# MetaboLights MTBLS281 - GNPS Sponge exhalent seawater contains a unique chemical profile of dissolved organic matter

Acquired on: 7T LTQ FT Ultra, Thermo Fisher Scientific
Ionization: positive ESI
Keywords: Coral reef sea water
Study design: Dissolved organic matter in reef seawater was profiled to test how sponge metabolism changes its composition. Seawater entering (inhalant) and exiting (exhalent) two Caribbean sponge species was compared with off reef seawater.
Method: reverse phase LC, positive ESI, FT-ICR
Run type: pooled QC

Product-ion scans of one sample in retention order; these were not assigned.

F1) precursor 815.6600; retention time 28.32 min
355.373  10.00, 413.339  10.25, 423.096  12.52, 434.817  5.38, 459.241  7.18, 489.078  9.04, 499.258  10.19, 505.224  9.08, 509.392  9.58, 519.478  5.94, 521.081  9.21, 523.575  5.84, 525.062  11.10, 541.313  7.06, 542.337  8.33, 547.344  6.19, 548.689  8.58, 669.360  8.07, 672.793  19.17, 679.087  17.87, 687.324  17.16, 697.412  8.74, 699.201  16.85, 720.957  17.04, 725.836  6.24, 729.438  7.42, 734.793  14.96, 747.365  7.64, 757.498  100.00, 768.955  24.78, 771.443  10.02, 773.402  81.01, 775.262  28.04, 785.039  5.98, 787.474  19.08, 797.437  70.01

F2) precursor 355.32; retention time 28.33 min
128.955  2.49, 295.226  9.60, 296.195  5.14, 313.202  100.00, 314.160  59.18, 331.100  29.32, 332.082  15.15, 337.168  3.92

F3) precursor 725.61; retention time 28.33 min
219.036  13.17, 295.251  5.29, 327.165  5.75, 347.353  4.86, 363.025  9.63, 431.163  100.00, 449.098  34.38, 453.418  13.28, 471.730  12.10, 473.469  16.96, 520.954  13.02, 524.491  5.22, 535.248  7.01, 566.225  7.15, 579.310  6.27, 588.845  16.52, 589.480  8.06, 597.341  16.50, 601.256  5.11, 606.316  6.49, 617.388  5.14, 640.023  11.21, 643.414  11.32, 656.131  4.81, 657.232  10.28, 663.193  5.42, 665.570  7.20, 667.419  5.29, 679.019  16.35, 681.363  6.29, 683.295  5.85, 689.251  15.93, 706.808  23.62, 707.545  46.07, 708.426  8.72, 710.380  7.04

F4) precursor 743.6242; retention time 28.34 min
326.849  9.01, 354.295  8.70, 359.069  8.72, 365.050  9.48, 377.263  12.13, 400.240  9.43, 414.099  17.99, 422.053  18.14, 429.166  11.36, 438.051  14.42, 451.220  9.98, 454.427  9.20, 479.284  8.54, 488.249  13.49, 494.047  9.42, 504.508  8.81, 506.824  10.03, 557.954  13.07, 589.447  13.93, 599.451  11.52, 601.659  12.32, 612.337  11.12, 615.797  15.30, 616.573  32.47, 617.209  13.64, 664.287  13.79, 665.551  9.82, 684.226  8.74, 685.398  12.04, 698.336  43.07, 701.564  12.83, 708.382  15.47, 715.735  14.22, 726.346  100.00, 727.431  26.00, 728.532  9.11

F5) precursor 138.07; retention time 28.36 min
55.961  13.22, 58.071  3.43, 68.911  6.33, 81.900  4.85, 94.049  5.11, 94.878  16.54, 95.897  56.42, 96.878  100.00, 98.031  2.15, 107.044  2.72, 108.051  3.52, 108.981  2.93, 109.948  34.72, 111.067  27.61, 116.897  3.02, 119.869  11.67, 120.916  51.64, 122.979  2.89, 125.055  4.29, 129.066  6.04

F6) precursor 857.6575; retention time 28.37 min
426.975  14.18, 459.186  14.55, 461.083  18.74, 483.245  12.73, 511.296  15.10, 525.076  14.19, 527.595  13.98, 534.966  11.96, 537.108  12.21, 550.455  13.70, 559.399  16.49, 573.492  16.21, 575.404  14.11, 614.126  18.19, 615.534  13.81, 617.667  13.91, 641.351  13.70, 653.843  15.22, 655.237  11.47, 669.574  17.10, 697.355  15.20, 711.391  18.01, 725.002  13.96, 725.540  60.27, 729.219  37.93, 774.368  11.28, 793.807  11.28, 795.666  14.99, 798.860  14.75, 811.206  29.59, 815.503  100.00, 820.324  17.77, 821.394  18.42, 839.654  36.78, 840.366  11.57, 848.058  22.25

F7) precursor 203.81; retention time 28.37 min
83.972  4.82, 97.883  2.77, 110.019  2.91, 119.953  5.01, 120.878  7.85, 122.099  18.60, 125.919  42.18, 134.039  13.82, 135.079  5.99, 138.026  2.98, 143.994  6.54, 145.060  17.18, 145.909  17.81, 147.057  10.29, 147.964  14.63, 157.132  6.02, 158.029  6.61, 159.077  11.55, 160.106  20.92, 161.100  40.76, 162.078  53.42, 163.085  60.41, 168.046  18.37, 171.010  5.09, 171.989  3.73, 173.000  7.42, 174.099  5.96, 175.028  44.15, 176.055  50.38, 176.992  7.19, 180.139  4.03, 184.990  19.51, 186.032  100.00, 186.992  52.38, 188.030  24.38, 188.985  35.79

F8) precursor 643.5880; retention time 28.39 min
293.151  28.27, 313.058  20.23, 329.107  17.85, 330.134  15.95, 331.241  15.58, 333.335  12.98, 350.824  18.80, 359.212  18.33, 368.218  14.36, 370.170  13.02, 371.054  17.82, 373.090  14.67, 411.901  13.32, 415.377  16.60, 440.026  22.91, 481.437  21.92, 497.200  21.80, 498.265  14.77, 506.945  19.31, 515.281  23.47, 517.039  19.31, 530.223  20.28, 549.147  13.81, 555.232  15.32, 562.531  16.53, 569.885  24.95, 571.178  12.52, 575.424  19.65, 579.252  15.11, 582.197  13.11, 599.403  34.94, 600.382  46.12, 607.251  47.19, 617.311  19.45, 625.307  100.00, 626.198  97.41

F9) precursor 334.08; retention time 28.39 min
260.228  6.13, 271.104  6.21, 272.067  19.08, 273.156  7.39, 274.224  16.19, 275.172  15.33, 287.138  12.17, 288.121  24.50, 289.116  17.62, 290.141  28.64, 298.088  8.74, 305.119  7.71, 306.201  26.59, 307.187  6.92, 315.212  36.05, 316.132  100.00, 317.159  21.67, 318.182  7.04

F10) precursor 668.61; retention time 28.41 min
337.223  16.81, 342.270  24.44, 345.379  12.65, 362.342  14.18, 367.198  13.42, 375.405  11.30, 402.270  22.51, 403.286  21.95, 411.335  11.98, 418.261  12.99, 437.385  18.59, 481.373  17.81, 495.291  17.03, 507.347  11.61, 509.100  25.15, 536.153  12.51, 540.313  31.35, 565.354  16.17, 566.387  13.66, 586.899  12.39, 592.603  11.27, 600.042  16.93, 601.379  13.99, 604.323  20.56, 607.054  11.57, 610.239  19.27, 623.565  15.71, 624.456  100.00, 625.356  34.25, 628.879  22.01, 632.085  24.49, 632.590  14.16, 641.470  13.81, 650.289  92.97, 651.195  54.74, 660.588  17.41

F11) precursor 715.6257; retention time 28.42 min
357.129  18.69, 362.814  11.10, 381.192  20.00, 387.321  22.47, 413.492  13.54, 443.031  11.44, 448.907  17.43, 467.200  11.05, 477.653  12.05, 494.154  18.30, 501.404  11.19, 527.461  14.23, 549.770  12.48, 552.988  12.03, 569.069  19.06, 583.597  23.82, 589.244  14.79, 595.568  21.86, 596.586  14.48, 609.057  19.69, 613.508  32.14, 626.137  26.78, 647.277  24.38, 652.813  11.64, 655.394  14.28, 657.253  39.04, 668.701  14.07, 669.247  24.73, 671.327  46.76, 677.252  11.63, 679.050  11.27, 679.617  20.37, 680.459  11.77, 687.141  12.60, 697.175  100.00, 697.962  39.42

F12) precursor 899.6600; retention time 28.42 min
406.141  21.57, 413.049  33.48, 416.976  40.55, 423.159  23.61, 425.148  37.37, 429.221  23.78, 447.216  43.27, 450.335  40.45, 476.156  25.15, 479.245  47.56, 485.029  20.97, 497.483  35.82, 498.325  20.88, 552.132  32.43, 565.470  27.57, 581.652  24.18, 597.729  33.19, 627.142  25.76, 633.553  24.12, 641.613  22.10, 645.595  21.57, 669.725  22.12, 672.952  20.70, 705.256  35.52, 741.457  40.91, 762.640  35.29, 771.177  66.79, 785.493  21.02, 789.310  21.93, 816.988  25.25, 839.304  87.63, 853.127  100.00, 855.461  58.84, 860.732  22.20, 863.661  27.44, 881.232  34.51

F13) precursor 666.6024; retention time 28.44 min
279.954  23.23, 311.279  39.60, 357.074  19.48, 362.270  18.49, 380.979  19.70, 385.338  24.39, 397.292  21.66, 401.123  21.24, 406.800  17.97, 433.191  22.89, 502.311  18.73, 507.181  35.18, 521.275  38.11, 535.103  17.94, 538.138  21.59, 539.443  49.88, 551.399  20.84, 554.291  20.30, 558.468  24.12, 568.238  17.70, 584.180  24.76, 602.198  41.46, 607.385  25.95, 609.077  52.64, 610.314  73.00, 620.264  75.98, 621.052  44.04, 622.375  36.89, 623.198  31.40, 625.428  17.40, 629.678  22.31, 631.497  17.59, 636.526  22.13, 639.297  35.52, 648.219  97.22, 649.336  100.00

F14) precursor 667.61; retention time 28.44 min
298.049  16.71, 311.332  22.27, 326.931  23.55, 334.063  24.28, 341.131  14.66, 367.369  24.74, 420.096  18.46, 437.244  14.09, 464.038  16.17, 477.330  22.47, 493.045  15.59, 499.180  13.45, 508.194  15.86, 531.047  18.48, 549.187  18.57, 568.907  16.77, 571.132  21.34, 572.412  16.87, 598.426  16.25, 598.999  55.32, 599.961  14.64, 609.024  18.35, 611.450  27.88, 620.853  16.81, 621.370  29.47, 622.351  20.48, 623.599  34.79, 624.472  15.81, 630.940  18.80, 631.443  54.88, 635.143  21.72, 639.306  22.69, 640.347  15.80, 649.017  92.72, 649.542  22.92, 650.386  100.00

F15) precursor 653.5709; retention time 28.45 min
200.904  11.22, 215.204  9.34, 218.931  10.84, 275.150  8.85, 300.991  8.04, 314.305  7.98, 333.263  12.45, 345.241  9.35, 350.043  11.61, 357.078  8.07, 369.332  11.54, 371.372  7.91, 383.195  100.00, 389.390  9.29, 401.154  28.35, 449.190  8.38, 472.294  12.30, 489.213  8.52, 494.262  7.68, 507.225  11.17, 524.177  8.86, 527.052  10.74, 529.318  10.49, 532.074  9.24, 541.314  9.54, 565.395  10.44, 571.321  8.70, 584.780  14.22, 593.208  12.86, 594.045  10.35, 607.112  28.28, 616.886  10.85, 617.485  16.43, 625.357  13.20, 635.331  76.39, 636.148  37.29

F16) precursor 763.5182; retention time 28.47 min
319.961  17.65, 354.285  14.98, 357.140  15.45, 379.150  18.79, 392.862  21.23, 411.077  26.37, 434.905  19.27, 443.183  40.04, 464.787  32.59, 467.155  33.69, 469.144  23.60, 483.376  22.47, 493.251  34.16, 522.270  19.27, 604.253  15.65, 605.003  45.83, 617.465  29.17, 619.372  32.35, 635.477  49.44, 656.954  23.90, 661.071  16.21, 664.374  19.59, 689.570  18.37, 701.165  22.00, 704.844  16.20, 717.446  23.91, 719.448  42.68, 720.336  20.90, 721.039  16.61, 722.706  27.03, 725.448  33.69, 727.544  49.78, 733.171  32.69, 735.381  31.05, 743.437  17.72, 745.303  100.00

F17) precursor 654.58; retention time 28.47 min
219.198  37.37, 229.095  36.96, 277.268  19.10, 297.212  18.87, 316.281  19.92, 316.944  23.82, 333.300  71.47, 339.252  29.39, 344.207  21.81, 355.298  21.87, 369.173  46.84, 373.190  19.86, 376.262  18.92, 383.311  100.00, 384.250  77.43, 387.953  21.13, 389.019  43.21, 401.135  21.49, 402.359  27.35, 410.199  18.20, 468.449  23.63, 472.389  19.95, 572.037  37.11, 573.965  17.69, 583.354  24.87, 586.169  28.57, 595.512  45.83, 596.219  37.05, 607.807  21.01, 610.259  32.28, 611.135  57.56, 612.275  36.51, 617.349  34.57, 626.286  20.29, 636.400  75.40, 637.240  57.21

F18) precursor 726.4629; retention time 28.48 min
257.018  17.70, 297.167  10.96, 355.355  17.44, 361.673  13.15, 431.151  43.07, 432.235  61.28, 433.133  27.03, 450.163  15.95, 473.260  15.87, 487.133  13.51, 503.091  15.92, 509.412  10.94, 524.000  10.53, 525.213  11.56, 589.323  11.48, 599.359  28.74, 625.385  24.01, 642.312  35.57, 645.310  10.86, 656.566  10.60, 659.276  19.81, 662.825  18.10, 667.379  10.94, 669.280  58.59, 669.840  15.16, 681.008  48.54, 681.863  22.22, 683.281  18.27, 684.685  62.79, 689.611  18.36, 690.929  20.85, 691.593  26.39, 697.408  16.05, 700.213  11.58, 708.565  20.40, 709.466  100.00

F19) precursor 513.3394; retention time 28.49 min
241.205  9.61, 267.081  8.33, 284.982  8.16, 295.222  30.69, 307.121  8.05, 314.121  8.99, 349.153  6.72, 357.290  6.60, 377.211  8.01, 382.302  10.16, 396.399  9.12, 399.853  7.59, 401.981  7.90, 423.518  7.75, 427.507  16.27, 438.351  14.37, 441.171  32.76, 442.157  7.51, 444.546  7.53, 449.968  7.29, 453.199  20.28, 454.232  15.62, 455.351  13.22, 463.303  7.20, 467.115  18.68, 468.396  9.50, 469.314  69.04, 470.207  14.87, 472.361  11.00, 476.809  10.80, 477.423  21.12, 484.295  6.92, 485.199  18.19, 486.190  13.79, 495.177  100.00, 496.266  55.91

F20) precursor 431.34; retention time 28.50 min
178.932  2.11, 226.959  3.59, 229.105  2.50, 257.210  2.23, 271.147  3.23, 279.228  2.79, 294.826  3.27, 299.263  2.64, 304.263  2.74, 312.904  3.25, 317.377  2.20, 321.172  2.87, 357.177  3.08, 358.276  2.20, 359.092  2.25, 360.160  2.05, 362.808  40.67, 369.171  2.39, 370.253  2.40, 371.163  6.51, 372.275  6.90, 373.053  5.35, 385.244  5.47, 386.168  8.06, 387.277  15.44, 388.273  6.38, 389.337  6.43, 395.207  5.15, 396.268  2.83, 400.156  4.03, 403.180  4.93, 404.220  4.85, 413.274  100.00, 414.155  19.47, 415.099  3.09

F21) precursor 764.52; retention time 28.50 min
314.334  14.51, 352.085  16.45, 358.066  13.15, 375.293  13.89, 379.302  19.86, 380.196  14.18, 386.336  9.62, 387.348  11.53, 388.017  19.06, 411.142  17.35, 413.474  14.57, 432.338  11.24, 445.213  19.25, 487.249  9.38, 494.281  11.39, 509.984  10.01, 563.690  28.22, 565.254  12.18, 577.012  23.08, 601.391  13.63, 604.694  13.00, 605.251  12.52, 628.578  12.52, 634.098  18.67, 638.102  11.19, 648.859  20.24, 663.318  45.31, 674.926  10.13, 685.411  9.40, 689.904  14.72, 696.271  11.09, 717.839  24.20, 720.492  40.39, 729.009  19.59, 746.241  100.00, 747.170  20.69

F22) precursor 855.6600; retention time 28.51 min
332.326  21.64, 357.828  21.76, 409.083  31.04, 424.141  19.29, 459.423  16.25, 463.229  16.09, 481.517  16.81, 503.477  18.19, 504.762  42.93, 521.364  16.65, 543.160  16.51, 555.247  40.21, 561.154  24.99, 576.562  42.11, 577.506  28.18, 582.914  23.64, 651.833  16.92, 663.513  24.51, 691.236  23.48, 694.993  21.86, 702.018  19.21, 703.391  19.46, 712.508  19.56, 719.564  37.30, 727.402  100.00, 785.542  28.45, 793.292  39.31, 795.453  45.62, 796.956  33.22, 797.763  27.01, 799.097  17.85, 811.696  52.88, 818.676  16.76, 819.238  39.58, 836.590  28.75, 837.370  40.04

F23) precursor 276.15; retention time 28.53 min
159.151  3.69, 164.114  3.14, 173.996  5.66, 176.054  8.01, 188.116  6.26, 190.140  6.22, 192.082  4.76, 199.193  5.78, 201.083  3.17, 202.123  8.90, 203.167  3.21, 204.078  9.26, 205.166  4.11, 206.112  7.67, 215.048  3.26, 216.118  16.72, 217.080  13.80, 217.991  8.47, 219.256  3.42, 220.150  6.02, 230.154  27.35, 231.012  9.17, 232.081  17.80, 233.111  9.14, 234.006  15.33, 240.088  7.90, 244.137  5.23, 244.962  4.91, 246.194  4.89, 247.139  4.37, 248.081  21.16, 249.108  3.84, 257.153  4.65, 258.135  100.00, 259.165  20.71, 261.159  5.44

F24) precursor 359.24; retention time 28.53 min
163.880  4.49, 174.154  4.50, 199.127  9.52, 202.123  4.19, 214.027  4.25, 233.091  7.25, 240.255  3.98, 242.020  5.57, 245.169  6.61, 246.098  6.11, 247.131  6.76, 271.113  5.26, 272.008  8.89, 277.870  5.17, 282.126  5.21, 285.050  4.18, 295.299  4.25, 297.167  6.47, 298.048  9.29, 299.205  18.29, 300.086  15.03, 313.143  18.48, 314.179  17.17, 315.135  32.23, 316.120  22.68, 317.279  10.77, 318.080  13.72, 323.115  4.86, 324.087  9.09, 331.241  13.34, 332.151  18.66, 340.255  13.23, 341.196  100.00, 342.175  57.92, 343.408  6.46, 345.125  4.41

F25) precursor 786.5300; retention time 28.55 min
284.069  3.47, 360.140  3.12, 383.073  3.38, 388.415  3.13, 417.287  4.13, 420.908  4.03, 448.188  6.70, 474.832  3.57, 483.920  5.70, 493.201  5.10, 498.148  3.41, 582.616  7.06, 606.434  5.36, 607.241  18.09, 607.797  4.67, 643.655  5.30, 650.421  9.21, 653.446  6.15, 658.434  5.77, 659.217  6.76, 663.348  100.00, 668.546  4.05, 681.399  4.51, 683.881  3.91, 693.403  3.17, 699.498  4.17, 718.339  3.12, 718.908  3.63, 739.834  10.04, 742.372  7.18, 744.426  9.25, 750.212  5.48, 758.232  3.80, 767.536  12.35, 768.251  18.01, 768.969  13.23

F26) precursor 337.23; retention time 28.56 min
191.998  5.68, 192.940  3.27, 216.965  4.06, 235.210  3.20, 237.114  6.26, 239.084  4.53, 240.026  3.43, 245.161  4.10, 249.014  9.99, 250.184  3.64, 251.104  6.14, 252.848  4.53, 254.157  3.49, 254.994  4.84, 258.287  3.30, 269.124  5.67, 275.235  8.54, 277.051  10.14, 278.094  9.79, 279.187  9.53, 281.063  3.31, 290.163  3.66, 291.041  4.50, 292.100  12.81, 293.046  25.32, 294.086  12.34, 295.208  15.23, 296.173  10.01, 301.167  5.68, 306.053  5.20, 309.140  19.30, 310.124  11.27, 319.127  100.00, 320.092  56.74, 321.037  4.30, 321.919  12.28

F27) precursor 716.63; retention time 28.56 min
242.080  7.56, 265.075  7.59, 297.876  13.01, 333.252  13.50, 344.256  12.12, 353.324  7.31, 358.317  17.05, 362.152  10.54, 367.256  8.64, 368.295  8.98, 395.213  8.17, 416.479  9.23, 431.133  7.26, 485.087  12.87, 499.243  18.75, 532.077  7.25, 563.598  7.51, 588.615  17.82, 589.189  16.50, 597.348  9.90, 598.254  8.47, 612.349  16.15, 626.183  15.25, 628.485  9.25, 649.219  26.46, 654.367  10.21, 657.527  13.04, 659.455  14.26, 673.161  19.41, 679.710  17.35, 680.234  10.68, 681.631  9.34, 698.248  100.00, 699.329  60.94, 699.964  10.75, 701.175  17.96

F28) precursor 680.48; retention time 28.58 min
265.016  12.68, 325.999  14.28, 346.976  16.56, 349.293  43.80, 362.138  15.15, 385.155  15.45, 397.272  16.46, 399.068  12.45, 431.121  19.46, 438.267  16.56, 446.460  12.42, 466.242  18.70, 473.400  13.68, 504.109  19.26, 517.326  19.79, 520.249  42.24, 530.062  18.90, 533.427  13.37, 534.612  20.67, 541.072  14.89, 551.326  15.00, 552.576  23.96, 608.323  22.63, 612.579  15.37, 620.421  20.50, 621.695  36.94, 636.462  31.88, 637.364  24.76, 642.145  15.03, 643.390  20.02, 644.042  18.27, 651.319  22.34, 653.492  12.43, 662.168  100.00, 662.997  70.36, 663.668  15.64

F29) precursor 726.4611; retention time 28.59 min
331.363  4.76, 348.330  5.01, 371.281  7.73, 399.391  5.91, 405.394  4.03, 411.210  7.98, 421.363  6.14, 430.951  100.00, 432.084  44.85, 438.112  5.27, 444.923  7.38, 446.031  4.06, 446.690  5.94, 448.355  10.25, 449.269  22.69, 473.415  6.98, 508.105  5.75, 557.229  3.91, 563.172  8.42, 564.129  5.36, 577.539  4.66, 590.262  4.29, 624.061  4.49, 658.271  8.89, 664.657  3.75, 668.125  4.89, 679.948  5.62, 681.261  3.72, 682.582  9.00, 683.124  4.48, 683.859  8.37, 684.546  5.30, 690.066  7.75, 701.189  3.87, 708.162  8.35, 708.927  5.92

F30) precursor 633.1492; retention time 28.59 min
261.201  23.60, 287.245  15.60, 303.348  24.50, 319.009  21.11, 321.193  20.13, 329.238  22.40, 339.256  26.10, 344.371  18.54, 351.130  30.49, 385.047  31.47, 397.150  50.54, 447.245  23.83, 453.236  17.52, 459.058  27.37, 470.284  17.87, 515.268  22.51, 519.122  15.77, 536.384  14.78, 565.431  41.31, 569.575  14.98, 571.721  41.67, 573.162  21.74, 574.353  47.58, 575.186  33.18, 586.555  41.46, 588.030  19.52, 588.584  20.58, 589.432  45.41, 596.520  46.29, 597.392  60.40, 600.330  16.46, 603.403  23.27, 605.346  20.26, 614.289  95.41, 615.335  100.00, 615.965  25.34
